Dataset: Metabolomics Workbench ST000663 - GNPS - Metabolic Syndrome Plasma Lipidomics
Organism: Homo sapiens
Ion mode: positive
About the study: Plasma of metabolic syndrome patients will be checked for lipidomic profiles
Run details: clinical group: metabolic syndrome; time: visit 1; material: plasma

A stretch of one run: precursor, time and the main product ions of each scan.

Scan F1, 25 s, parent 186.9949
Product m/z;Abundance (%)
104.9928;100
112.8957;19
186.9946;24

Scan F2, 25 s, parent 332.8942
Product m/z;Abundance (%)
136.9404;100
234.9166;75
332.8940;17

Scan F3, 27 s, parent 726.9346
Product m/z;Abundance (%)
136.9452;5
176.8746;5
202.9679;14
218.9422;11
234.9181;4
284.9724;28
292.8781;43
300.9470;24
316.9242;5
332.8875;8
382.9553;17
464.9583;15
530.9789;6
546.8771;10
546.9448;6
546.9624;5
546.9794;10
562.9328;29
628.9508;7
629.0163;10
682.9380;18
726.9343;100

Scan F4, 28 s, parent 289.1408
Product m/z;Abundance (%)
114.8952;2
121.0749;1
138.9366;3
144.9223;10
191.0391;4
197.1787;5
204.8683;2
206.9806;6
207.0212;6
207.1045;11
229.1130;8
244.9610;3
255.1137;8
272.1500;3
289.1404;100

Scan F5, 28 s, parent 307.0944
Product m/z;Abundance (%)
112.8997;5
136.9363;3
136.9478;3
144.0435;7
166.9590;6
188.0671;10
209.0058;11
244.9721;5
261.0902;2
265.0262;10
307.0968;100

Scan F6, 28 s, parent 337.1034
Product m/z;Abundance (%)
94.9288;1
96.9235;3
112.8970;3
136.9410;6
138.9380;13
140.9337;2
140.9471;1
171.0836;1
176.8766;10
178.8747;2
236.9179;17
238.9076;1
238.9185;7
254.9121;3
254.9688;2
255.0797;2
277.0219;2
277.0461;2
277.0684;1
292.8683;1
292.8840;7
337.1050;100

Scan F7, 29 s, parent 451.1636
Product m/z;Abundance (%)
112.8981;21
136.9412;32
144.9299;14
165.0298;11
175.0167;15
271.0497;59
275.0634;11
292.8708;14
331.1186;15
331.1360;31
351.0896;26
352.8888;16
353.0529;19
353.1030;13
368.8594;30
377.0947;22
390.9805;100
391.0037;16
391.0881;10
391.1258;13
395.1086;41
433.1483;11

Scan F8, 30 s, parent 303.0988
Product m/z;Abundance (%)
94.9360;37
136.9432;59
138.9397;100
138.9657;38
160.9054;5
220.9515;18
258.9373;49

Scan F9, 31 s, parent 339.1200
Product m/z;Abundance (%)
98.9198;4
98.9769;24
144.9297;3
149.0231;4
158.9959;40
177.0027;7
177.0231;5
218.9443;4
219.0146;19
219.0498;6
219.1050;17
256.9643;12
257.0918;23
257.1529;4
274.9731;5
278.9576;100
339.1208;88

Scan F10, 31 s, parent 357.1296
Product m/z;Abundance (%)
211.0857;9
227.0730;15
236.8886;9
240.0899;11
243.1082;7
252.9121;17
255.1151;44
259.0870;16
269.1326;6
275.0703;10
275.0975;22
279.1158;10
294.7844;6
294.9371;6
296.9243;16
296.9401;15
297.0252;6
297.0459;8
297.1211;56
315.1327;32
338.9697;11
357.1273;100

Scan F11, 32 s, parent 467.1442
Product m/z;Abundance (%)
135.0785;1
176.8735;3
296.9462;7
303.1347;2
346.9513;6
385.1699;4
393.0988;4
394.0881;18
394.1124;2
406.9535;22
414.3060;31
422.8853;2
422.9912;8
432.3131;4
450.1212;15
450.1462;22
450.1770;4
467.1469;100

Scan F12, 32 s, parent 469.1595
Product m/z;Abundance (%)
212.8426;3
332.1385;12
378.1035;18
405.9437;7
406.9509;7
406.9851;7
451.1690;16
452.1672;28
469.1641;100

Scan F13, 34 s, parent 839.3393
Product m/z;Abundance (%)
425.1352;29
437.1908;4
453.1686;100
839.3454;16

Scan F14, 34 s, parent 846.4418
Product m/z;Abundance (%)
119.0865;12
135.0811;4
281.1394;8
415.2118;100
432.2385;42
846.4421;15

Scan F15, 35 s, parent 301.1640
Product m/z;Abundance (%)
55.0205;12
149.0942;14
180.9794;100
189.0042;12
198.9892;4
199.0031;4
219.0949;4
248.1864;4
301.1658;10

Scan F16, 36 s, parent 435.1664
Product m/z;Abundance (%)
83.0515;4
107.0872;8
117.0126;15
119.0848;51
120.0882;48
121.0919;9
135.0816;18
136.0848;20
137.0878;14
147.0205;6
165.0333;19
183.0421;25
198.9911;6
229.0052;43
283.1464;5
295.1151;5
379.0970;14
417.1618;10
417.2174;100
418.2203;80
418.2435;7
435.1676;56

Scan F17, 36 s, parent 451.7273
Product m/z;Abundance (%)
133.1040;4
272.2121;8
323.2708;9
331.1203;31
341.2971;6
397.3052;3
398.3068;21
416.3165;100
416.3373;24
433.1577;13
433.2650;10
433.3433;23
434.1495;40
434.3289;23

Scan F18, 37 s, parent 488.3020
Product m/z;Abundance (%)
74.0928;4
74.0995;30
119.0876;11
135.0804;9
415.2097;7
488.3008;100

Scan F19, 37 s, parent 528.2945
Product m/z;Abundance (%)
119.0857;51
135.0792;18
263.1281;4
281.1381;5
334.0641;6
415.2082;100
453.1619;5
454.1660;10
528.2958;67

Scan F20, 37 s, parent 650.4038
Product m/z;Abundance (%)
119.0842;9
135.0842;13
203.1467;3
219.1739;79
234.1812;3
281.1381;7
415.2068;35
432.2332;20
453.1733;8
454.1698;6
456.1692;9
650.4011;100

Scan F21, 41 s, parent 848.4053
Product m/z;Abundance (%)
119.0864;18
120.0898;7
135.0811;4
281.1378;7
282.1423;5
415.2125;69
416.2160;100
417.2189;63
432.2389;31
433.2423;46
434.2448;29

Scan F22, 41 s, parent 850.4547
Product m/z;Abundance (%)
119.0865;20
120.0889;14
135.0824;7
281.1400;5
282.1435;7
283.1443;8
398.2037;3
415.2099;42
416.2132;72
417.2173;100
418.2213;70
419.2241;24
432.2377;16
433.2415;36
434.2432;40
435.2440;32
436.2472;7
437.1937;6
438.1971;5
453.1672;4
850.4530;43

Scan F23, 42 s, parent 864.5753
Product m/z;Abundance (%)
119.0850;9
281.1311;4
297.1314;6
415.2115;100
416.2081;28
416.2337;3
417.2118;9
417.2253;5
432.2339;32
433.2384;4
434.2397;7
450.2485;3
450.2770;10
453.1654;16
454.1914;3
640.2863;3

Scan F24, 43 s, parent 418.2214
Product m/z;Abundance (%)
83.0518;4
84.0535;3
91.0565;3
108.0912;4
118.0742;3
119.0861;70
120.0907;81
120.1122;5
121.0935;25
122.0998;6
133.0659;9
134.0708;3
135.0780;12
135.0840;4
136.0840;16
249.1092;3
267.1223;5
418.2270;100

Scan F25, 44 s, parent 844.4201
Product m/z;Abundance (%)
119.0861;10
279.1231;10
281.1356;9
413.1943;25
415.2114;100
430.2227;13
430.2414;6
432.2406;37
453.1600;9
454.1667;6
782.2131;7
844.4091;8

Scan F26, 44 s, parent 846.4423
Product m/z;Abundance (%)
119.0869;11
135.0814;4
281.1392;8
415.2114;100
432.2383;38
846.4391;13

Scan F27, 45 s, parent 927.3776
Product m/z;Abundance (%)
453.1709;36
513.1793;100
867.3645;31
927.3801;30

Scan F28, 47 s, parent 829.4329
Product m/z;Abundance (%)
119.0858;11
263.1281;32
264.1353;13
281.1388;5
397.2004;18
398.2004;11
414.2274;36
415.1639;10
415.2131;100
415.2627;9
415.3009;4
416.2145;12
432.2365;10
433.2487;4
437.1957;79
453.1636;19
453.1926;4
455.1745;6
460.2663;4
515.1751;8
515.1909;7
829.4338;29

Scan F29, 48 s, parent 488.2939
Product m/z;Abundance (%)
59.0648;5
74.0977;47
102.1262;11
119.0883;80
133.0660;4
135.0785;8
147.1219;4
263.2316;6
411.1731;100
453.2185;53
471.2456;23
488.2941;85

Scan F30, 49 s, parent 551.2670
Product m/z;Abundance (%)
59.0635;14
59.0704;4
136.9419;5
357.0490;4
453.1161;4
453.1690;100
453.2077;3
491.1228;36
491.1583;10
551.2607;84

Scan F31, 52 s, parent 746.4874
Product m/z;Abundance (%)
119.0858;14
135.1183;8
153.1286;5
191.1807;69
281.1376;8
297.2436;16
315.2539;5
332.2807;100
415.2133;95
417.2281;3
432.2389;36

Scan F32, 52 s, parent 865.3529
Product m/z;Abundance (%)
437.1875;5
437.2130;4
451.1516;48
451.1984;3
451.2114;14
453.1681;100
865.3434;10

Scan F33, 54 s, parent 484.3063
Product m/z;Abundance (%)
88.1139;60
100.1150;4
119.0843;4
133.1038;3
147.1177;2
175.1462;2
261.2664;2
329.2497;2
331.2726;2
333.2362;2
387.3162;6
389.3408;13
403.3566;33
413.3377;32
416.2080;5
431.3516;37
449.3622;32
449.3961;2
465.8984;2
467.1550;6
467.3740;24
484.3056;100

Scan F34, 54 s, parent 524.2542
Product m/z;Abundance (%)
331.1305;17
377.0934;9
387.1929;10
395.1019;23
433.1534;9
451.1650;100
507.2249;5
524.2529;10

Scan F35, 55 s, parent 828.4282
Product m/z;Abundance (%)
119.0863;20
247.1328;4
263.1297;16
397.2006;94
414.2269;100
415.2111;34
432.2375;12

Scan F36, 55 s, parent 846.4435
Product m/z;Abundance (%)
119.0859;10
281.1395;8
415.2125;100
432.2380;32
846.4424;12

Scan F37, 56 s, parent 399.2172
Product m/z;Abundance (%)
119.0866;100
120.0916;6
143.0209;5
147.0789;7
157.0990;5
175.0583;5
199.0728;5
220.1223;6
220.1384;7
235.1497;28
237.1603;6
253.1601;9
256.9626;11
279.1196;4
287.0812;9
296.9557;3
299.1650;9
321.2264;5
338.9666;31
343.1322;8
356.9925;8
399.2205;34

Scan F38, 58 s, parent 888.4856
Product m/z;Abundance (%)
119.0866;20
161.1375;9
261.1090;30
263.1279;32
305.1827;9
319.1529;5
397.1940;4
397.2035;8
415.2116;29
432.2321;8
432.2512;5
437.2037;6
439.2466;82
456.2715;5
457.2586;67
457.2854;3
473.1276;7
473.2723;18
474.2825;100
490.1107;4
844.2437;5
888.4870;32

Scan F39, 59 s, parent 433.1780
Product m/z;Abundance (%)
83.0564;4
117.0678;4
119.0855;73
120.0908;27
133.0668;24
134.0688;12
135.0806;21
136.0852;14
147.0629;6
281.1393;23
282.1407;22
342.1593;4
398.2200;4
415.2119;31
416.2153;100
433.1741;27

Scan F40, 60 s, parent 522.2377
Product m/z;Abundance (%)
260.9928;5
337.0252;11
393.0859;41
449.1496;100
505.2148;7
522.2343;8

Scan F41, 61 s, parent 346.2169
Product m/z;Abundance (%)
55.0242;16
98.9881;7
113.0606;100
115.1196;10
154.0247;9
165.0694;8
176.9825;6
180.0088;8
195.1169;6
214.0491;21
227.9938;7
237.1654;50
242.0044;11
284.0197;7
284.0307;9
300.0188;6
302.0153;6
302.0310;34
329.0069;12
329.0912;21
329.1986;24
346.2147;34

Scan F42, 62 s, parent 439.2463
Product m/z;Abundance (%)
83.0489;4
88.1164;16
111.0431;8
119.0860;100
129.0498;7
133.0639;23
133.1041;6
214.9532;25
232.9650;7
256.9659;25
261.1132;55
276.9529;5
305.1454;8
379.0394;13

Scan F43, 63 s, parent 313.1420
Product m/z;Abundance (%)
65.0409;7
91.0547;96
121.0280;5
149.0237;100
205.0887;19
313.1374;55

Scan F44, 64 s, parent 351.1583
Product m/z;Abundance (%)
119.0888;6
123.1183;4
133.0318;16
193.0664;57
203.0891;7
215.0852;6
221.1012;9
231.0838;19
233.0621;14
233.0990;4
259.0763;23
277.0861;100
333.2673;6

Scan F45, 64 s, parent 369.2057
Product m/z;Abundance (%)
133.0327;5
133.0642;12
149.0179;4
166.0735;8
173.0963;30
173.1357;11
193.0667;28
194.0686;37
219.1423;8
221.0951;5
222.0922;5
232.0812;13
233.0555;11
234.0677;5
260.0820;23
266.9799;6
267.1690;7
277.0853;32
278.0879;100
296.1034;7
352.1630;57
369.2039;70

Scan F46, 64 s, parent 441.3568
Product m/z;Abundance (%)
59.0606;5
59.0656;27
102.1298;7
119.0868;83
120.0882;14
129.1273;7
133.0685;22
154.9314;16
172.9479;38
214.9533;14
232.9697;29
260.9494;10
260.9617;42
339.2377;47
377.3320;100
380.9567;25

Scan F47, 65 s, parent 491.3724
Product m/z;Abundance (%)
59.0649;5
201.1628;3
211.0938;4
265.1479;4
293.1820;1
311.1903;8
323.2846;6
371.2131;16
371.2419;4
431.1231;1
431.2174;6
431.2470;11
432.2178;14
432.2351;3
455.3427;1
473.2707;6
474.1723;4
474.1938;4
491.3688;100

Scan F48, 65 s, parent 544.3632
Product m/z;Abundance (%)
88.1129;61
102.1262;7
104.1100;10
119.0827;9
184.0716;100
185.0749;8
263.1312;4
424.1188;9
424.1344;17
526.3254;6
527.2567;3
527.2989;10

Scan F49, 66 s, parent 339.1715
Product m/z;Abundance (%)
59.0623;3
98.9755;64
114.9644;6
119.0565;9
128.0662;3
129.0664;10
158.9969;57
159.0195;14
177.0089;30
177.0471;11
219.0183;100
219.0591;13
227.0473;66
278.9622;24
279.0682;9
283.1076;77

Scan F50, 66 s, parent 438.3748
Product m/z;Abundance (%)
59.0631;8
88.1142;68
89.0570;21
119.0877;8
125.0930;11
133.0856;6
149.0214;37
220.1769;7
239.1475;44
256.9650;15
257.9633;12
261.0520;16
337.2002;9
367.2972;19
375.3279;10
378.1317;24
385.3012;22
385.3097;10
396.1372;10
403.2478;100
403.3382;10
421.3318;10

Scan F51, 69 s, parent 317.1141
Product m/z;Abundance (%)
69.0686;1
81.0707;1
95.0864;1
98.9749;8
123.1144;2
136.9277;5
149.0240;1
155.1476;2
165.1319;4
196.9188;8
196.9535;5
256.9685;28
264.2424;4
274.9753;18
281.2487;5
282.2526;23
300.2621;5
317.1133;100

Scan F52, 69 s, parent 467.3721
Product m/z;Abundance (%)
99.0807;3
123.1184;7
145.0988;7
149.1317;19
177.1326;16
181.1200;8
273.2636;20
300.1599;11
337.2303;17
347.1451;23
365.2675;17
389.3450;18
407.1553;18
407.1696;6
407.1838;18
413.3530;37
431.3459;47
431.3614;13
449.3519;19
449.3658;71
467.3785;100

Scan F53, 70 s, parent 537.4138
Product m/z;Abundance (%)
119.0843;7
141.1127;5
184.0683;11
259.2538;13
277.2195;10
279.2310;24
282.0540;14
369.2840;12
370.2720;12
372.9510;24
393.0744;12
394.0958;16
406.3100;13
416.9365;34
450.1628;13
484.3886;9
501.3798;9
501.4060;12
502.3916;100
519.3928;50
520.1467;19
520.2408;45

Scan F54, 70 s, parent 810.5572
Product m/z;Abundance (%)
263.1280;15
397.2016;100
414.2279;5
793.5331;8
810.5573;84

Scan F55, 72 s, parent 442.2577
Product m/z;Abundance (%)
99.0489;3
119.0845;29
133.0639;3
135.0808;13
263.1262;80
395.9450;11
397.1998;94
397.2191;14
442.2577;100

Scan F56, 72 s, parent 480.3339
Product m/z;Abundance (%)
71.0885;6
89.0620;8
133.0854;8
135.0784;8
184.0719;6
202.1576;6
209.0072;14
223.0624;11
281.0519;9
291.2308;9
297.0836;5
371.0934;8
399.3202;10
408.7542;19
420.1834;22
427.3341;13
438.1948;9
445.3325;7
463.3475;17
471.8221;40
478.8069;9
480.3346;100

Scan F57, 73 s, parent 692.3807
Product m/z;Abundance (%)
119.0876;5
149.0232;32
205.0860;24
207.0998;3
263.1287;24
279.1584;90
296.1855;3
397.2009;100
414.2218;4
692.3801;6

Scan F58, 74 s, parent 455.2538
Product m/z;Abundance (%)
59.0629;81
59.0766;11
119.0895;9
133.0635;3
149.0221;10
455.2536;100

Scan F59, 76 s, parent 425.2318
Product m/z;Abundance (%)
83.0819;10
85.0319;40
133.0652;100
249.1083;77
346.0215;40

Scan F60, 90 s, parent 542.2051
Product m/z;Abundance (%)
104.1059;6
146.9859;5
147.1262;5
161.9930;2
223.0491;4
271.2029;6
279.1145;6
335.1740;7
430.0817;14
483.2517;39
486.1453;29
542.2068;100
